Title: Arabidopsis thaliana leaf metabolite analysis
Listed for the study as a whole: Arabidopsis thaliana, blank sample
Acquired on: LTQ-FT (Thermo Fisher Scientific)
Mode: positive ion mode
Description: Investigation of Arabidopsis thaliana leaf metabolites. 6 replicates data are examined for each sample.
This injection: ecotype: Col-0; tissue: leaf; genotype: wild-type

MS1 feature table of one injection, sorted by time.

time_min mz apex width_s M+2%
51.15 235.183 3.7e4 5 -
51.15 1178.627 1.3e4 10 -
51.17 1103.703 3.0e4 11 -
51.17 421.726 1.7e4 14 -
51.20 1110.665 1.0e4 7 -
51.21 1175.619 1.7e4 18 -
51.21 311.001 1.1e4 5 -
51.23 1119.726 2.3e4 17 -
51.32 1141.662 1.1e4 7 -
51.32 307.996 1.0e4 8 -
51.35 1254.533 1.6e4 14 -
51.35 271.188 1.5e4 12 -
51.36 235.182 3.5e4 3 -
51.39 376.041 1.0e4 5 -
51.47 309.004 1.6e4 30 -
51.55 811.418 2.6e4 41 -
51.56 377.041 1.4e4 13 -
51.58 1101.732 8.4e3 5 -
51.61 311.001 1.3e4 20 -
51.64 307.996 8.1e3 19 -
51.64 609.265 6.3e3 12 -
51.68 1103.703 2.0e4 15 -
51.70 236.185 8.0e3 12 -
51.73 1109.663 1.3e4 19 -
51.76 379.039 1.3e4 35 -
51.77 377.041 1.1e4 15 -
51.77 309.993 8.7e3 21 -
51.82 376.042 1.4e4 15 -
51.82 810.934 9.4e3 12 -
51.83 1122.642 1.4e4 8 -
51.85 609.290 1.3e4 7 -
51.89 852.547 3.1e4 13 -
51.93 873.475 1.9e4 9 -
51.93 889.492 1.7e4 15 -
51.93 1123.578 1.1e4 9 -
51.99 308.003 1.5e4 10 -
52.00 953.438 1.5e4 6 -
52.02 1081.609 2.2e4 9 -
52.02 1121.641 1.9e4 34 -
52.02 271.188 1.8e4 10 -
52.02 307.996 6.1e3 6 -
52.05 309.004 1.4e4 4 -
52.08 1119.726 1.7e4 14 -
52.09 1141.657 1.6e4 16 -
52.11 1123.775 8.1e3 19 -
52.21 379.038 1.4e4 26 -
52.24 1127.692 1.6e4 21 -
52.34 235.177 2.5e4 19 -
52.34 609.290 1.2e4 10 -
52.34 1126.545 7.6e3 5 -
52.37 1123.585 1.1e4 11 -
52.40 939.592 2.1e4 14 -
52.41 1119.725 1.5e4 17 -
52.44 953.561 1.5e4 17 -
52.49 999.557 3.5e4 55 -
52.49 1141.657 1.7e4 21 -
52.52 271.188 2.4e4 34 -
52.56 1290.635 1.3e4 12 -
52.58 1127.691 2.0e4 6 -
52.61 1292.631 1.9e4 7 -
52.62 1110.665 1.2e4 8 -
52.68 1000.561 3.7e4 10 -
52.68 1126.636 3.4e4 7 -
52.71 1121.640 2.4e4 24 -
52.71 1109.664 1.8e4 24 -
52.71 377.041 1.1e4 18 -
52.73 1122.642 3.2e4 5 -
52.73 1125.746 2.3e4 6 -
52.82 1000.560 2.8e4 14 -
52.82 1119.727 1.9e4 14 -
52.82 378.039 1.4e4 5 -
52.87 1253.531 2.2e4 25 -
52.87 1124.781 1.8e4 10 -
52.94 311.995 2.6e4 39 -
52.94 937.610 2.5e4 6 -
52.96 1122.641 1.9e4 9 -
52.97 933.634 2.6e4 44 -
52.97 939.592 2.3e4 25 -
53.03 310.000 1.8e4 10 -
53.03 1123.588 1.2e4 6 -
53.06 309.004 1.5e4 9 -
53.08 1123.777 1.8e4 10 -
53.08 1109.662 1.5e4 4 -
53.09 953.434 1.8e4 7 -
53.12 1127.690 2.5e4 8 -
53.12 953.560 1.7e4 15 -
53.12 1119.725 1.6e4 11 -
53.12 1124.776 1.6e4 7 -
53.14 1141.658 2.0e4 11 -
53.14 307.989 8.0e3 5 -
53.15 1123.523 1.1e4 7 -
53.18 235.172 8.0e3 7 -
53.27 309.004 1.1e4 5 -
53.30 271.188 3.0e4 55 -
53.35 308.003 1.7e4 7 -
53.39 377.041 1.4e4 5 -
53.50 311.001 1.2e4 11 -
53.53 376.042 1.1e4 7 -
53.67 857.502 2.4e4 7 -
53.67 1127.690 2.1e4 22 -
53.76 1123.564 1.0e4 13 -
53.77 1122.642 1.5e4 13 -
53.79 953.434 1.6e4 7 -
53.79 1123.537 9.3e3 6 -
53.80 609.290 1.2e4 8 -
53.82 1119.726 1.6e4 18 -
53.88 607.265 2.5e4 30 -
53.89 1110.665 9.1e3 9 -
53.97 953.422 2.4e4 7 -
54.00 1118.723 2.4e4 24 -
54.05 1109.661 1.8e4 8 -
54.08 271.188 1.9e4 7 -
54.08 236.185 1.2e4 12 -
54.11 271.188 2.7e4 11 -
54.15 1123.581 1.2e4 11 -
54.18 1121.641 1.7e4 9 -
54.18 1123.774 1.0e4 11 -
54.20 963.601 2.8e4 14 -
54.21 1081.610 2.2e4 14 -
54.27 1141.658 2.4e4 37 -
54.30 271.188 2.5e4 9 -
54.35 811.418 2.3e4 49 -
54.35 1118.723 2.0e4 13 -
54.35 376.042 8.9e3 7 -
54.36 311.995 2.3e4 29 -
54.36 1124.777 1.0e4 7 -
54.40 1121.640 1.8e4 25 -
54.41 775.534 1.5e4 5 -
54.41 1123.778 1.4e4 6 -
54.48 608.269 1.9e4 6 -
54.48 1123.463 1.1e4 8 -
54.50 310.000 1.3e4 11 -
54.53 1123.569 1.1e4 5 -
54.59 635.392 3.2e4 7 -
54.59 1081.611 2.1e4 24 -
54.65 1082.612 8.8e3 7 -
54.70 1127.691 2.0e4 15 -
54.71 1124.786 8.4e3 7 -
54.73 1109.662 2.0e4 21 -
54.74 1125.631 3.1e4 36 -
54.80 1123.567 1.4e4 20 -
54.80 1123.776 1.4e4 12 -
54.80 1123.518 8.8e3 15 -
54.91 1141.657 1.6e4 12 -
54.93 775.533 1.7e4 10 -
54.93 1110.663 1.3e4 6 -
54.97 1140.599 1.3e4 5 -
55.04 605.250 1.3e4 5 -
55.04 1118.724 1.0e4 9 -
55.04 308.003 9.7e3 6 -
55.04 311.001 8.8e3 5 -
55.04 309.004 8.4e3 6 -
55.05 1103.704 6.7e3 9 -
55.05 811.418 4.0e3 10 -
55.05 307.996 3.0e3 6 -
55.09 309.999 2.1e4 17 -
55.12 265.954 2.3e3 6 -
55.19 381.080 1.8e4 8 -
55.19 513.969 4.7e3 8 -
55.19 324.207 2.6e3 12 -
55.30 308.001 6.5e3 8 -
55.30 383.966 6.3e3 12 -
55.32 421.921 1.9e4 7 -
55.32 405.948 5.5e3 7 -
55.32 829.895 4.5e3 5 -
55.32 423.920 3.6e3 8 -
55.35 607.266 1.5e4 7 -
55.35 848.372 8.3e3 5 -
55.37 829.394 6.4e3 13 -
55.51 848.371 2.3e4 8 -
55.53 821.407 1.6e4 8 -
55.53 840.384 1.6e4 5 -
55.53 834.408 1.3e4 8 -
55.53 837.388 5.7e3 8 -
55.57 810.388 2.2e4 6 -
55.57 1001.894 6.2e3 8 -
55.57 1140.542 1.8e3 8 -
55.58 267.951 9.4e3 4 -
55.60 953.437 1.0e4 10 -
55.61 810.890 2.2e4 10 -
55.61 647.238 1.3e4 9 -
55.61 811.393 9.2e3 8 -
55.61 810.359 4.6e3 16 -
55.61 810.366 4.0e3 9 -
55.63 311.995 3.4e4 9 -
55.63 235.181 1.1e4 12 -
55.65 1124.682 3.1e4 16 -
55.65 265.954 3.0e4 8 -
55.65 269.948 9.1e3 8 -
55.68 1102.647 7.2e3 8 -
55.69 267.951 2.5e4 7 -
55.69 1255.510 1.0e4 7 -
55.69 626.345 9.8e3 16 -
55.71 610.267 8.5e3 10 -
55.71 282.003 5.8e3 8 -
55.72 1101.644 1.2e4 12 -
55.78 307.996 7.1e3 13 -
55.80 819.416 7.9e3 6 -
55.82 609.264 3.2e4 39 -
55.82 810.387 2.0e4 7 -
55.83 553.931 1.1e4 23 -
55.83 269.948 7.9e3 10 -
55.85 265.954 2.4e4 4 -
55.85 810.967 7.0e3 7 -
55.85 810.362 5.3e3 10 -
55.86 267.951 1.9e4 5 -
55.86 609.310 4.2e3 10 -
55.91 810.387 2.3e4 15 -
55.91 610.268 9.9e3 12 -
55.91 1101.647 7.5e3 5 -
55.91 821.408 6.8e3 7 -
55.91 311.997 4.7e3 10 -
55.92 1125.683 9.3e3 5 -
55.92 235.181 8.8e3 10 -
55.97 647.237 1.8e4 26 -
56.00 641.270 8.9e3 7 -
56.03 1002.394 7.5e3 14 -
56.08 810.467 1.1e4 8 -
56.08 1101.644 8.6e3 6 -
56.11 265.954 2.3e4 17 -
56.13 235.181 7.1e3 8 -
56.13 609.314 4.1e3 7 -
56.16 311.995 2.5e4 11 -
56.27 311.995 1.6e4 9 -
56.30 609.264 3.4e4 32 -
56.30 810.360 6.9e3 8 -
56.31 265.954 2.4e4 35 -
56.34 269.948 7.8e3 10 -
56.36 280.006 6.3e3 8 -
56.37 553.931 1.4e4 11 -
56.37 1255.511 9.5e3 8 -
56.37 222.948 4.9e3 8 -
56.39 265.955 2.0e4 8 -
56.39 818.426 1.5e4 8 -
56.39 810.977 3.7e3 7 -
56.50 309.993 7.6e3 18 -
56.50 553.269 7.2e3 13 -
56.50 307.996 6.7e3 19 -
56.52 308.003 1.3e4 17 -
56.53 265.954 1.9e4 6 -
56.56 810.364 6.1e3 22 -
56.58 1101.642 1.0e4 10 -
56.58 1139.593 5.6e3 10 -
56.66 626.345 6.8e3 14 -
56.70 280.006 5.7e3 7 -
56.73 609.250 5.7e3 11 -
56.75 267.951 2.5e4 10 -
56.76 235.180 8.7e3 10 -
56.83 811.890 5.1e3 12 -
56.84 1104.707 1.3e4 6 -
56.84 647.237 9.9e3 23 -
56.84 609.215 3.9e3 8 -
56.86 307.996 4.9e3 8 -
